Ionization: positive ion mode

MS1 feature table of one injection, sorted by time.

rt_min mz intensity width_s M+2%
17.40 769.736 2.7e1 4 -
17.41 563.538 1.0e2 10 -
17.41 627.569 8.2e1 4 -
17.41 605.902 5.2e1 6 -
17.41 509.493 4.6e1 3 -
17.41 764.761 4.1e1 5 -
17.42 506.469 7.3e1 7 -
17.42 717.703 7.1e1 14 -
17.42 518.468 5.9e1 5 -
17.42 695.745 4.8e1 4 -
17.43 511.505 5.0e1 5 -
17.43 477.424 2.5e1 4 -
17.43 326.881 2.3e1 4 -
17.44 656.613 9.9e1 8 -
17.44 498.901 8.9e1 5 -
17.44 494.476 6.5e1 6 -
17.44 146.984 3.9e1 6 -
17.44 489.404 2.7e1 4 -
17.45 716.702 8.6e1 8 -
17.45 144.986 7.7e1 8 -
17.45 669.632 7.1e1 6 -
17.45 129.991 4.9e1 22 -
17.45 186.151 2.2e1 5 -
17.45 569.573 8.5e1 4 -
17.45 748.740 6.3e1 4 -
17.45 401.948 4.9e1 2 -
17.45 764.826 2.3e1 4 -
17.46 541.554 6.4e1 7 -
17.46 768.751 4.4e1 4 -
17.47 906.833 5.9e1 4 -
17.48 572.512 8.2e1 4 -
17.48 498.509 6.2e1 6 -
17.48 545.472 5.7e1 5 -
17.49 549.515 9.8e1 6 -
17.49 629.582 8.9e1 5 -
17.49 703.675 7.9e1 8 -
17.49 711.661 6.3e1 5 -
17.49 506.474 6.2e1 4 -
17.49 544.478 4.6e1 3 -
17.50 670.634 1.0e2 10 -
17.50 547.497 7.9e1 5 -
17.50 587.532 7.7e1 7 -
17.50 511.499 5.8e1 3 -
17.50 733.727 4.6e1 3 -
17.50 870.795 3.6e1 7 -
17.50 115.088 9.1e1 23 -
17.50 523.499 7.0e1 7 -
17.50 723.665 6.4e1 3 -
17.50 559.502 6.1e1 7 -
17.50 406.333 5.7e1 4 -
17.51 520.489 8.2e1 7 -
17.51 699.658 7.7e1 10 -
17.51 521.484 6.9e1 5 -
17.51 974.835 4.0e1 4 -
17.51 800.782 3.4e1 6 -
17.51 103.960 2.1e1 3 -
17.52 563.532 1.0e2 7 -
17.52 718.721 9.1e1 6 -
17.52 546.501 8.8e1 3 -
17.52 518.475 5.9e1 2 -
17.52 585.512 5.5e1 6 -
17.52 686.419 2.2e1 6 -
17.53 700.679 1.0e2 5 -
17.53 671.617 9.4e1 8 -
17.53 643.588 8.7e1 8 -
17.53 533.487 5.5e1 3 -
17.54 615.557 1.0e2 8 -
17.54 506.483 5.7e1 4 -
17.55 115.091 9.6e1 5 -
17.55 512.526 8.1e1 6 -
17.55 401.949 4.3e1 3 -
17.55 776.793 4.0e1 5 -
17.55 515.409 2.3e1 4 -
17.56 556.564 7.6e1 3 -
17.56 735.756 5.6e1 3 -
17.56 482.472 4.9e1 6 -
17.56 502.436 3.4e1 6 -
17.56 643.601 9.0e1 4 -
17.56 720.727 8.6e1 3 -
17.56 734.783 8.1e1 7 -
17.56 669.624 7.8e1 4 -
17.56 468.460 3.1e1 4 -
17.56 763.796 2.3e1 5 -
17.57 677.666 9.8e1 4 -
17.57 698.657 7.1e1 3 -
17.57 494.472 6.3e1 10 -
17.57 727.673 5.0e1 3 -
17.58 682.665 8.0e1 5 -
17.58 685.457 6.6e1 5 -
17.60 521.497 5.5e1 3 -
17.60 129.996 4.8e1 5 -
17.60 186.143 2.6e1 4 -
17.61 659.630 9.7e1 3 -
17.61 645.617 9.2e1 3 -
17.61 146.988 6.7e1 6 -
17.61 545.476 4.7e1 5 -
17.61 745.706 4.5e1 5 -
17.62 657.596 7.4e1 3 -
17.63 670.638 8.1e1 3 -
17.63 413.279 5.7e1 11 -
